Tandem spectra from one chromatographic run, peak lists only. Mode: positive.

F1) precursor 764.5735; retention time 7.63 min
  764.5733 999
  663.4527 109
  607.3951 30
  579.5359 127
  551.3320 17
  495.2668 10
  184.0724 7
  102.1281 140

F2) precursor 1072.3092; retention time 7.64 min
  1072.3080 999
  1068.8810 9
  1037.2701 140
  1021.2452 10
  815.2231 8
  799.1932 11
  577.1212 15
  519.1431 21
  503.1046 57
  445.1208 110
  429.0871 115
  415.0329 8
  371.1003 158
  355.0694 159
  341.0162 45
  297.0818 10
  281.0501 40
  266.9979 13
  223.0613 8
  221.0832 11

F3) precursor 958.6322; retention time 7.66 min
  958.6206 93
  680.4892 324
  663.4565 999
  607.4017 147
  495.2833 42
  439.2009 43

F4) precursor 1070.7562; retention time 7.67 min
  680.4763 293
  663.4563 999
  607.3870 47

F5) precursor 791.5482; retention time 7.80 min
  685.4400 82
  185.0760 131
  184.0730 999
  129.1022 347
  87.0558 116

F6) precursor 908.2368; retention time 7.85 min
  908.2397 999
  519.1489 12
  503.1126 11
  445.1179 99
  429.0864 61
  371.1028 131
  355.0707 136
  341.0171 43
  297.0793 12
  281.0524 35
  267.0005 21
  223.0647 10
  207.0350 7

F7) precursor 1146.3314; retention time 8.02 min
  1146.3284 999
  1142.6663 6
  1111.2952 136
  1095.2556 11
  889.2283 7
  651.1423 7
  577.1232 11
  519.1358 21
  503.1049 45
  445.1203 89
  429.0890 116
  415.0371 7
  371.1014 130
  355.0697 135
  341.0189 41
  297.0825 8
  281.0510 36
  266.9997 11
  221.0841 9

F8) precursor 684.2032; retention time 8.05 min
  684.2043 999
  489.0583 9
  429.0893 219
  400.9833 16
  355.0709 84
  341.0167 136
  295.1024 11
  281.0516 24
  266.9991 15
  221.0837 34
  207.0325 17
  147.0653 10

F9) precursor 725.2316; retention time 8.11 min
  725.2288 999
  665.4819 224
  665.4523 497
  664.4539 323
  609.3874 24
  608.4000 119
  413.2786 88
  413.2549 88
  335.1407 35
  335.1192 194
  59.0648 167

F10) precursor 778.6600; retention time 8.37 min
  778.6565 999
  761.6422 45
  761.6106 29
  743.6220 596
  725.6138 80
  718.4994 64
  579.5300 132
  491.3415 26
  473.3323 152
  221.0475 83
  116.1430 28

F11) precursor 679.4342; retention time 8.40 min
  663.4546 166
  623.3753 543
  581.5521 108
  581.5306 54
  567.3098 437
  551.3309 46
  511.2453 999
  455.1932 112
  455.1680 137
  399.1078 63
  343.0511 78

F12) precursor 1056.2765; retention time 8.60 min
  1056.2814 999
  519.1443 17
  503.1093 15
  445.1208 85
  429.0902 62
  371.1021 132
  355.0700 107
  341.0183 34
  297.0840 10
  281.0514 24
  267.0001 11
  223.0649 5

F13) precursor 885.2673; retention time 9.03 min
  885.2742 999
  867.7938 27
  849.1882 27
  825.4987 449
  825.4396 251
  825.4056 132
  824.9179 132
  823.0339 53
  822.4246 185
  780.8863 77
  765.1012 51
  743.4732 75
  666.6321 95
  656.9410 94
  616.9513 23
  71.0621 105

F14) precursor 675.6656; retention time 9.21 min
  675.6673 105
  640.6297 999
  360.3532 210

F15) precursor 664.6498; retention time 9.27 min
  664.6480 999
  646.6293 30
  629.5540 11
  608.3981 160
  552.3301 88
  551.3339 20
  496.2697 104
  495.2809 20
  495.2596 24
  440.2328 12
  440.2080 17
  439.1988 18
  384.1598 7
  384.1369 7

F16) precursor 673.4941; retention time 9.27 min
  673.4930 134
  640.6362 71
  639.6505 71
  639.6302 107
  638.6133 999
  358.3434 71

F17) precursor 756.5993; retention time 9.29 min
  756.6101 999
  696.5914 295
  337.2428 141

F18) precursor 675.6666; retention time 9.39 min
  675.6655 157
  640.6290 999
  360.3513 140

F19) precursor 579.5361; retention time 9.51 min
  579.5355 285
  301.1414 999

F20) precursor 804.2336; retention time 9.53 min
  804.2356 999
  744.4793 60
  744.4578 100
  743.6363 60
  743.6055 32
  743.4535 56
  613.9205 36
  613.8820 29
  612.9166 22
  612.8872 109
  611.8720 330
  610.8708 51
  503.0917 40
  501.7331 33
  501.6977 102
  501.6801 72
  500.6865 348
  499.6801 368
  498.6669 62
  445.1202 248
  429.1055 33
  429.0815 119
  415.0322 24
  414.2669 364
  413.2659 451
  372.0903 71
  371.1017 436
  355.0705 462
  341.0185 100
  297.0838 162
  281.0517 199
  266.9969 142
  223.0635 105
  221.0894 26
  207.0413 46

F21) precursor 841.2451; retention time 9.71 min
  841.2481 999
  503.1077 51
  445.1204 242
  429.0901 176
  371.1029 489
  355.0721 383
  341.0169 108
  297.0819 97
  281.0516 208
  266.9984 47
  223.0619 84
  207.0305 45

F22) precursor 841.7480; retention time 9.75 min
  841.7518 999
  824.6102 26
  794.5692 78
  794.5457 78
  781.4962 64
  781.4823 39
  776.5361 217
  764.4990 254
  737.4471 256
  511.2200 10
  429.0978 147
  372.1000 62
  371.1022 186
  356.0760 26
  355.0823 30
  355.0665 208
  341.0192 42
  297.0780 87
  281.0496 81
  267.0006 45
  223.0646 72

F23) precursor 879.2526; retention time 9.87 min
  879.2563 999
  876.4393 22
  819.4609 34
  819.4313 47
  519.1525 20
  504.1158 20
  503.1036 45
  446.1208 90
  445.1229 184
  431.0842 33
  430.0926 96
  429.0880 228
  373.0977 101
  372.1016 139
  371.1031 401
  357.0595 45
  356.0691 138
  355.0688 416
  343.0153 22
  342.0188 46
  341.0177 123
  299.0773 17
  297.0821 76
  283.0472 25
  282.0491 59
  281.0532 212
  268.9976 24
  268.0083 21
  267.0002 99
  225.0674 17
  224.0622 22
  223.0634 62
  221.0896 20
  207.0309 32

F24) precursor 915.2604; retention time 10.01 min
  915.2709 999
  855.1898 19
  854.9463 19
  577.1454 31
  519.1509 51
  445.1250 213
  429.0977 96
  429.0787 66
  371.1074 333
  371.0845 25
  355.0706 350
  341.0249 201
  281.0551 97
  281.0446 46
  267.0118 42
  266.9953 37
  223.0635 14
  207.0282 42

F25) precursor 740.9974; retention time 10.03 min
  705.7083 44
  705.6689 350
  681.5024 43
  658.9385 349
  658.9193 338
  576.8748 119
  576.8441 999
  523.4766 424
  495.4594 55
  495.4373 202
  481.4103 144
  467.4171 71
  439.4048 190
  327.2779 60

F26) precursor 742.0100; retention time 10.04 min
  742.0099 999
  706.6835 26
  706.6516 9
  681.9041 17
  659.9833 8
  659.9528 17
  659.9253 54
  577.8471 184
  576.8350 13
  524.4664 11
  496.4468 10

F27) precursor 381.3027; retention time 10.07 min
  149.0269 44
  103.1314 423
  102.1280 999

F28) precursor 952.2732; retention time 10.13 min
  952.2720 999
  890.1945 17
  519.1476 17
  503.1017 26
  445.1201 241
  429.0919 185
  415.0462 23
  415.0249 31
  372.1047 22
  371.1062 370
  355.0714 395
  341.0182 105
  297.0824 48
  281.0626 22
  281.0534 80
  267.0017 31

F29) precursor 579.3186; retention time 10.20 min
  301.1413 999

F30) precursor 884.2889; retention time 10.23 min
  884.2844 999
  613.9125 30
  613.8898 30
  612.9216 11
  612.8794 148
  611.8784 165
  582.8243 15
  581.8297 113
  580.8325 211
  579.8256 255
  578.8160 44

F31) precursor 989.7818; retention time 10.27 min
  989.7828 999
  908.5420 8
  908.5101 13
  503.1101 12
  446.1130 35
  445.1218 128
  430.1009 17
  429.0883 69
  372.1038 52
  371.0995 208
  356.0692 39
  355.0709 189
  342.0240 17
  341.0172 59
  282.0478 14
  281.0497 71
  267.0001 38
  223.0680 11
  207.0326 11

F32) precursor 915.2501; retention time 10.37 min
  915.2541 56
  614.8956 48
  613.8890 265
  612.8855 597
  611.8796 999
  610.8726 980
  609.8667 97

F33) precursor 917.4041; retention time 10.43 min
  914.4149 45
  614.8964 187
  613.8912 785
  612.8849 999
  611.8798 267

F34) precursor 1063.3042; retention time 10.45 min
  1063.3091 999
  1003.3311 108
  1003.2880 163
  1003.2501 179
  1002.2781 22
  923.3645 21
  923.3124 346
  922.3033 31
  921.3541 52
  921.2918 143
  920.3027 200
  920.2662 208
  918.2848 93
  613.8848 72
  445.1402 43
  445.1084 22
  415.0370 21
  371.0958 181
  355.0876 32
  355.0672 108
  341.0128 32
  281.0536 17
  266.9979 39

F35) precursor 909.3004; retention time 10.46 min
  909.2960 999
  613.8831 10
  612.8976 8
  612.8771 19
  611.9140 6
  611.8760 45
  610.8809 59
  609.9120 6
  609.8840 20
  609.8599 46
  608.8600 118
  607.8967 6
  607.8560 142
  606.8503 87
  605.8614 35
  605.8354 69
  604.8504 27
  604.8297 64
  603.8318 10

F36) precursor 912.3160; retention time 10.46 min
  912.3185 999
  613.8972 12
  612.8835 49
  611.8759 91
  610.8735 129
  609.8685 169
  608.8611 192
  607.8523 171
  606.8419 11

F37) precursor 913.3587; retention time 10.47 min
  613.8903 143
  612.8838 364
  611.8779 556
  610.8740 822
  609.8668 999
  608.8618 851
  607.8490 76

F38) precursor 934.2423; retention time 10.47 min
  934.2477 999
  921.3481 14
  921.3017 122
  921.2689 28
  629.9115 176
  615.9008 34
  613.8988 68

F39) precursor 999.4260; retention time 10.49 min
  999.4127 999
  917.2926 766
  917.2434 715
  613.8884 981
  613.8669 439

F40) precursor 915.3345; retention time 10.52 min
  915.3358 999
  613.8929 65
  612.8850 180
  611.8807 286
  610.8739 265
  609.8694 25

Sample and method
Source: Mus musculus
Study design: Male C57BL6 mice were fed control or high-fat diet, some given streptozotocin, and some switched back from high-fat to control chow (diet reversal). Plasma, sciatic nerve and dorsal root ganglia were collected at 16 or 24 weeks of age to study effects on neuropathy by lipidomics.
Material: lipid standards
Strain: C57BL/6
Run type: standard
Study: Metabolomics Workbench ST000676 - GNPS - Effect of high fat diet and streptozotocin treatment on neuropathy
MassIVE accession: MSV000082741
